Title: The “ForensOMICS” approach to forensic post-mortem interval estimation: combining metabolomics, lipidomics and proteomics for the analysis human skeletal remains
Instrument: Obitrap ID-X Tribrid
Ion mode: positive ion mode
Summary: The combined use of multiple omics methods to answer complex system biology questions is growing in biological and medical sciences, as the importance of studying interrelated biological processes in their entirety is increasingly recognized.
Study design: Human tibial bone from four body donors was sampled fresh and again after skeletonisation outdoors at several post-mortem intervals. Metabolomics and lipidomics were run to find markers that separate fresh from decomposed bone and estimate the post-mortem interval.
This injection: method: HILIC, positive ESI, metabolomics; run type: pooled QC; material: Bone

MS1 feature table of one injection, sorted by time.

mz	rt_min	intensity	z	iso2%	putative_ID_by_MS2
800.6446	1.67	7.2e5	1	-
668.5664	1.67	6.7e5	1	-
916.7939	1.67	6.7e5	1	-	C57H106NO7+
890.7784	1.67	6.4e5	1	-
624.5401	1.67	6.1e5	1	-
637.4933	1.67	6.0e5	1	-
770.5973	1.67	5.1e5	1	-
918.8084	1.67	4.5e5	1	-
870.7517	1.67	4.3e5	1	-
874.7834	1.68	4.6e6	1	-
900.7989	1.68	3.1e6	1	-
872.7683	1.68	2.5e6	1	-
902.8131	1.68	2.2e6	1	17
698.5768	1.68	1.6e6	1	-
846.7526	1.68	1.6e6	1	-
848.7672	1.68	1.6e6	1	28
898.7829	1.68	1.5e6	1	-
742.6031	1.68	1.3e6	1	-
674.4616	1.68	1.3e6	1	11
756.6187	1.68	9.0e5	1	-
499.3965	1.68	6.6e5	1	-
513.4119	1.68	6.1e5	-	-
475.2968	1.68	5.5e5	-	-
557.4379	1.68	5.5e5	1	-
492.3233	1.68	5.2e5	1	-
844.6703	1.68	5.2e5	1	-
830.6555	1.68	4.4e5	1	-
582.4930	1.69	2.6e6	1	18
538.4669	1.69	2.5e6	1	-
494.4411	1.69	2.3e6	1	-
577.4814	1.69	1.5e6	1	17
612.5186	1.69	1.5e6	1	18
670.5454	1.69	1.4e6	1	-
450.4150	1.69	1.2e6	1	-
617.4739	1.69	9.5e5	1	-
786.6292	1.69	9.1e5	1	-
433.3884	1.69	8.7e5	1	-
858.6495	1.69	5.8e5	1	-
455.3707	1.69	5.5e5	1	-
946.7018	1.69	5.5e5	1	-
814.6236	1.69	5.3e5	1	-
902.6751	1.69	5.2e5	1	-
830.6171	1.69	4.9e5	1	-
714.5137	1.69	4.4e5	1	-
508.4564	1.70	3.1e6	1	-
480.4255	1.70	2.4e6	-	-
436.3994	1.70	2.1e6	1	-
626.5194	1.70	2.1e6	1	-
464.4305	1.70	1.6e6	1	-
375.3470	1.70	1.6e6	1	-
419.3730	1.70	1.4e6	1	-
466.4098	1.70	1.2e6	1	-
361.3310	1.70	9.4e5	1	-
392.3737	1.70	8.6e5	1	-
510.4356	1.70	8.3e5	1	-
610.5023	1.70	7.7e5	1	-
422.3839	1.70	7.7e5	1	-
688.4981	1.70	7.1e5	-	-
714.5715	1.70	7.0e5	1	-
420.4047	1.70	6.6e5	-	-
405.3573	1.70	6.5e5	1	-
447.4040	1.70	6.0e5	-	-
361.2218	1.70	6.0e5	-	-
570.4201	1.70	5.1e5	2	-
554.4617	1.70	4.9e5	-	-
403.3781	1.70	4.9e5	-	-
548.4073	1.70	4.5e5	2	-
338.3412	1.71	7.5e6	1	3	C22H44NO+
543.3421	1.71	5.1e6	1	7
675.6750	1.71	1.1e6	1	14
173.4576	1.71	9.9e5	-	-
507.2709	1.71	7.9e5	1	-
441.3548	1.71	6.6e5	-	-
226.1798	1.71	5.3e5	-	-
990.7272	1.71	4.8e5	1	-
549.4505	1.71	4.4e5	-	-
485.2893	1.72	8.7e6	1	5	C29H41O6+
502.3159	1.72	7.6e6	1	7
552.4827	1.72	3.4e6	1	7
267.1715	1.72	1.6e6	1	-
651.4723	1.72	1.3e6	1	11
575.4659	1.72	1.0e6	1	-	C36H63O5+
228.1953	1.72	6.8e5	-	-
669.4830	1.72	5.9e5	1	-
592.4334	1.72	4.8e5	2	-
347.3153	1.72	4.5e5	-	-
589.4450	1.72	4.3e5	-	-
628.5137	1.73	5.8e5	1	-
624.4822	1.73	4.9e5	1	-	C36H66NO7+
494.8113	1.74	6.5e5	-	-
295.2263	1.75	9.8e6	1	2	C18H31O3+
277.2158	1.75	6.3e6	1	-	C18H29O2+
596.5087	1.75	4.4e6	1	12
317.2083	1.75	3.8e6	1	-
524.4513	1.75	3.1e6	1	-
333.2994	1.75	1.3e6	1	-
350.3263	1.75	9.9e5	1	66
319.2243	1.75	8.9e5	-	-
452.3944	1.75	8.2e5	1	-
530.3470	1.75	7.9e5	-	-
481.4287	1.75	7.3e5	-	-
408.3683	1.75	6.5e5	-	-
399.3082	1.75	5.3e5	-	-
614.4463	1.75	5.3e5	-	-
529.4069	1.75	4.8e5	-	-
354.3365	1.75	4.6e5	-	-
299.2576	1.75	4.5e5	-	-
684.5610	1.76	6.0e6	1	9
728.5874	1.76	6.0e6	1	11
640.5350	1.76	5.5e6	1	8
612.5037	1.76	3.4e6	1	10
568.4773	1.76	3.2e6	1	8
438.3787	1.76	2.8e6	1	-
394.3527	1.76	1.9e6	1	7
377.3263	1.76	9.8e5	1	-
380.3373	1.76	8.9e5	1	-
496.4205	1.76	7.2e5	1	-
336.3256	1.76	6.8e5	1	-
319.2838	1.76	6.7e5	1	-
626.4972	1.76	6.6e5	-	-
540.4464	1.76	5.8e5	-	-
443.3346	1.76	5.7e5	1	-
645.4905	1.76	5.1e5	-	-
573.4508	1.76	4.7e5	-	-
658.9742	1.76	4.6e5	-	-
656.5301	1.77	4.0e6	-	-
283.2627	1.77	1.3e6	1	-
173.4607	1.77	1.2e6	-	-
424.3634	1.77	1.2e6	1	-
483.4084	1.77	7.5e5	-	-
644.5081	1.77	5.9e5	-	-
363.3104	1.77	5.4e5	-	-
593.4760	1.77	5.1e5	-	-
265.2522	1.77	4.6e5	-	-
816.6397	1.81	1.1e7	1	11
772.6136	1.81	8.6e6	1	12
700.5563	1.81	5.3e6	1	9
526.4309	1.81	2.9e6	1	5
308.2216	1.81	2.7e6	1	-
482.4049	1.81	2.5e6	-	-
512.4152	1.81	1.9e6	-	-
657.5336	1.81	1.5e6	-	-
468.3892	1.81	1.5e6	-	-
328.2842	1.81	7.6e5	1	-	C19H38NO3+
642.4925	1.81	6.7e5	1	109
382.3319	1.81	5.9e5	1	-
591.4605	1.81	5.6e5	-	-
249.2056	1.81	5.1e5	-	-
300.2893	1.81	4.5e5	-	-
672.4102	1.81	4.4e5	1	-
860.6657	1.82	1.2e7	1	14
904.6918	1.82	1.1e7	1	17
948.7182	1.82	9.1e6	1	18
992.7445	1.82	7.0e6	1	21
832.6347	1.82	6.3e6	1	15
788.6086	1.82	6.2e6	1	12
744.5826	1.82	5.8e6	1	11
876.6607	1.82	5.7e6	1	15
297.2420	1.82	2.8e6	1	-
570.4570	1.82	2.5e6	1	-
614.4830	1.82	2.2e6	1	8
804.4884	1.82	4.8e5	1	-
337.2355	1.82	4.7e5	-	-
716.4362	1.82	4.3e5	1	-
505.3895	1.83	1.1e7	1	-
920.6868	1.83	4.3e6	1	16
395.3633	1.83	1.8e6	1	-
556.4413	1.83	1.5e6	1	-
658.5097	1.83	1.4e6	1	-
600.4677	1.83	1.2e6	1	-
330.2635	1.83	1.2e6	1	-	C18H36NO4+
335.2193	1.83	1.1e6	1	-	C18H32NaO4+
702.5354	1.83	7.7e5	1	-
322.2008	1.83	6.7e5	-	-	C18H28NO4+
315.2526	1.83	5.2e5	-	-
760.4620	1.83	4.8e5	1	-
848.5145	1.83	4.4e5	1	-
496.8762	1.84	6.2e5	2	-
505.8908	1.85	6.1e6	1	-
483.3764	1.85	5.1e6	2	-
469.3606	1.85	2.8e6	2	-
342.2638	1.85	6.1e5	1	-	C19H36NO4+
527.4022	1.86	1.4e7	2	-
228.1954	1.86	1.2e6	-	-
491.3738	1.87	6.2e6	2	-
562.9154	1.89	5.4e5	2	-
518.8891	1.89	5.1e5	-	-
482.8608	1.89	4.7e5	-	-
540.9022	1.89	4.7e5	-	-
299.2577	1.90	1.0e6	-	-	C18H35O3+
593.4414	1.91	4.1e7	2	-
615.4544	1.91	4.0e7	2	-
571.4282	1.91	3.2e7	2	-
549.4153	1.91	2.1e7	2	-
557.4125	1.91	1.8e7	2	-
535.3996	1.91	1.6e7	2	-
513.3866	1.91	1.2e7	2	-
964.7136	1.91	5.5e6	1	22
616.9589	1.91	3.3e6	-	-
727.5267	1.91	8.2e5	-	-
746.5618	1.91	7.9e5	-	-
744.4524	1.91	7.5e5	-	-
700.4261	1.91	7.1e5	1	-
330.2093	1.91	6.7e5	-	-
617.4604	1.91	6.5e5	-	-
656.4001	1.91	6.2e5	1	-
437.3737	1.91	6.2e5	-	-
790.5871	1.91	6.0e5	-	-
344.2259	1.91	5.8e5	-	-
834.6135	1.91	5.3e5	-	-
263.2366	1.91	5.2e5	-	-
732.5467	1.91	5.1e5	-	-
936.5676	1.91	4.7e5	1	-
612.3731	1.91	4.4e5	-	-
637.4675	1.94	4.1e7	2	-
601.4387	1.94	2.0e7	2	-
579.4257	1.94	1.8e7	2	-
616.4575	1.94	1.1e7	-	-
313.2370	1.94	3.1e6	1	-	C18H33O4+
258.2060	1.94	2.1e6	-	-	C14H28NO3+
836.5877	1.94	1.1e6	-	-
240.1954	1.94	6.2e5	-	-
543.3971	1.94	6.2e5	2	-
788.4782	1.94	5.5e5	1	-
628.9545	1.94	5.4e5	-	-
606.9408	1.94	4.3e5	1	-
672.9806	1.96	4.8e5	2	-
650.9668	1.96	4.7e5	-	-
681.4935	1.98	4.3e7	2	-
659.4807	1.98	3.6e7	2	-
645.4649	1.98	3.0e7	2	-
623.4517	1.98	2.1e7	2	-
799.5559	1.98	1.8e6	1	-
835.5848	1.98	1.7e6	-	-
311.2212	1.98	1.2e6	-	-	C18H31O4+
880.1125	1.98	9.3e5	-	-
901.6241	1.98	7.1e5	-	-
494.8115	1.98	6.2e5	-	-
587.4231	1.98	6.1e5	2	-
309.2056	1.98	6.0e5	-	-	C18H29O4+
636.9519	1.98	5.4e5	-	-
832.5049	1.98	4.3e5	-	-
703.5066	1.99	5.3e7	2	-
725.5197	1.99	5.2e7	2	-
667.4780	1.99	3.4e7	2	-
592.7532	1.99	1.4e6	-	-
244.1903	1.99	1.1e6	-	-	C13H26NO3+
621.7694	1.99	9.2e5	-	-
609.4364	1.99	6.0e5	2	-
291.1952	1.99	5.2e5	-	-	C18H27O3+
469.2955	1.99	5.1e5	2	-
309.2261	1.99	4.5e5	-	-
876.5299	1.99	4.4e5	-	-
251.1849	2.00	1.2e6	-	-
568.3992	2.00	9.3e5	-	-
636.7793	2.00	8.1e5	-	-
144.9819	2.00	6.7e5	-	-
717.0075	2.00	4.6e5	2	-
173.4598	2.01	1.1e6	-	-
308.2215	2.01	7.9e5	-	-	C18H30NO3+
631.4495	2.01	5.5e5	2	-
747.5328	2.02	3.6e7	2	-
689.4909	2.02	2.4e7	2	-
519.0418	2.02	3.5e6	3	-
513.3212	2.02	5.0e5	-	-
528.0409	2.04	5.2e5	3	-
491.3086	2.04	5.0e5	-	-
769.5456	2.05	4.4e7	2	-
791.5588	2.05	4.3e7	2	-
733.5173	2.05	3.5e7	2	-
711.5041	2.05	2.9e7	2	-
533.7172	2.05	1.3e7	3	-
353.2298	2.05	3.9e6	1	-
326.3776	2.05	2.1e6	1	-
509.6982	2.05	1.0e6	-	-
675.4753	2.05	1.0e6	2	-
535.3344	2.05	7.3e5	2	-
653.4628	2.05	6.3e5	2	-
513.8235	2.05	4.6e5	-	-
755.5302	2.06	2.6e7	2	-
813.5717	2.06	2.6e7	2	-
697.4884	2.06	5.5e5	2	-
548.3925	2.07	1.7e7	3	-
363.2198	2.07	5.7e5	-	-
777.5430	2.08	1.7e7	2	-
835.5847	2.08	1.7e7	2	-
542.7162	2.08	6.5e5	3	-
510.3670	2.08	5.6e5	-	-
290.2109	2.08	5.0e5	-	-
563.0675	2.09	1.9e7	3	-
577.7430	2.09	1.8e7	3	-
857.5972	2.09	1.3e7	2	-
799.5560	2.09	1.3e7	2	-
524.3733	2.09	7.9e6	3	-
226.1797	2.09	1.6e6	-	-
510.0324	2.09	1.4e6	-	-
557.3473	2.09	7.8e5	2	-
719.5016	2.09	6.9e5	2	-
579.3600	2.09	5.8e5	2	-
572.4023	2.09	5.0e5	-	-
539.0488	2.10	1.1e7	3	-
593.7559	2.10	9.3e5	-	-
592.4185	2.10	1.4e7	3	-
553.7241	2.10	8.3e6	3	-
593.4214	2.10	2.2e6	-	-
306.2058	2.10	1.0e6	-	-	C18H28NO3+
572.0682	2.11	4.8e5	-	-
687.5001	2.12	6.2e5	-	-
665.5185	2.12	4.6e5	-	-
310.2371	2.12	4.6e5	-	-
621.7695	2.13	1.6e7	3	-
297.2420	2.13	1.5e7	1	1	C18H33O3+
607.0941	2.13	1.3e7	3	-
879.6106	2.13	1.3e7	2	-
636.4449	2.13	1.3e7	3	-
843.5820	2.13	1.3e7	2	-
901.6240	2.13	1.2e7	2	-
821.5692	2.13	1.2e7	2	-
597.7504	2.13	1.1e7	3	-
568.3995	2.13	1.1e7	3	-
865.5952	2.13	1.1e7	2	-
923.6372	2.13	1.0e7	2	-
583.0749	2.13	9.9e6	3	-
945.6507	2.13	9.6e6	2	-
887.6083	2.13	8.7e6	2	-
593.0874	2.13	8.3e6	1	-
355.2454	2.13	8.2e6	1	4
279.2314	2.13	8.1e6	1	-	C18H31O2+
333.2631	2.13	7.6e6	1	3	C18H37O5+
315.2525	2.13	5.8e6	1	-
340.2845	2.13	1.4e6	1	-
173.4604	2.13	8.6e5	-	-
623.3865	2.13	7.0e5	-	-
645.4000	2.13	6.9e5	-	-
807.5544	2.13	6.1e5	-	-
338.2685	2.13	6.0e5	-	-
601.3736	2.13	5.9e5	-	-
742.0162	2.13	5.1e5	-	-
644.4570	2.13	4.8e5	-	-
261.2209	2.13	4.6e5	-	-
370.2589	2.13	4.3e5	-	-
651.1205	2.14	7.6e6	3	-
612.4258	2.14	7.2e6	3	-
909.6218	2.14	4.9e6	2	-
967.6639	2.14	4.2e6	2	-
331.2474	2.14	5.5e5	-	-	C18H35O5+
264.1954	2.14	5.4e5	-	-
212.1642	2.14	4.3e5	-	-
377.2310	2.14	4.3e5	-	-
627.1013	2.15	4.5e6	3	-
222.1485	2.15	9.8e5	-	-	C13H20NO2+
319.2263	2.15	4.5e5	-	-	C20H31O3+
665.7959	2.16	4.8e6	3	-
348.2743	2.17	7.7e6	1	2
295.2263	2.17	4.1e6	1	-	C18H31O3+
641.7766	2.17	4.0e6	3	-
680.4712	2.17	3.5e6	3	-
931.6348	2.17	3.4e6	2	-
989.6773	2.17	2.9e6	2	-
308.2216	2.17	2.7e6	1	-	C18H30NO3+
292.2267	2.17	2.5e6	1	-	C18H30NO2+
953.6481	2.17	2.4e6	2	-
277.2158	2.17	1.6e6	-	-	C18H29O2+
293.2107	2.17	1.5e6	1	-	C18H29O3+
155.1064	2.17	1.4e6	-	-	C9H15O2+
173.1169	2.17	1.3e6	-	-
326.2321	2.17	8.5e5	-	-
195.1376	2.17	7.7e5	1	-	C12H19O2+
213.1482	2.17	6.1e5	-	-
330.2635	2.17	5.4e5	-	-
337.2370	2.17	5.0e5	-	-
275.2001	2.17	4.8e5	-	-
505.3166	2.17	4.7e5	-	-
109.1009	2.17	4.6e5	-	-
353.2298	2.18	4.4e6	1	-
335.2212	2.18	8.4e5	1	-
683.4696	2.18	7.5e5	1	-
309.2055	2.18	6.4e5	1	-
369.2256	2.18	4.8e5	-	-
346.2586	2.18	4.4e5	-	-
351.2144	2.19	1.1e6	1	-
209.1378	2.19	4.7e5	-	-
326.3776	2.20	1.5e7	1	2
393.2252	2.20	8.2e5	1	-
130.1587	2.20	7.9e5	-	-
332.3306	2.21	3.7e6	1	-
656.4518	2.21	2.8e6	3	-
695.1462	2.21	2.0e6	3	-
709.8218	2.21	1.3e6	-	-
975.6606	2.21	1.2e6	2	-
367.2094	2.21	1.1e6	1	-
997.6737	2.21	7.7e5	-	-
671.1272	2.22	1.4e6	3	-
710.4907	2.22	9.5e5	-	-
304.2993	2.23	1.2e7	1	2
298.3462	2.23	9.8e5	1	-	C20H44N+
572.4663	2.23	7.1e5	1	-
324.2164	2.24	7.4e6	1	2	C18H30NO4+
242.2837	2.24	1.6e6	-	-	C16H36N+
710.1561	2.24	1.6e6	-	-
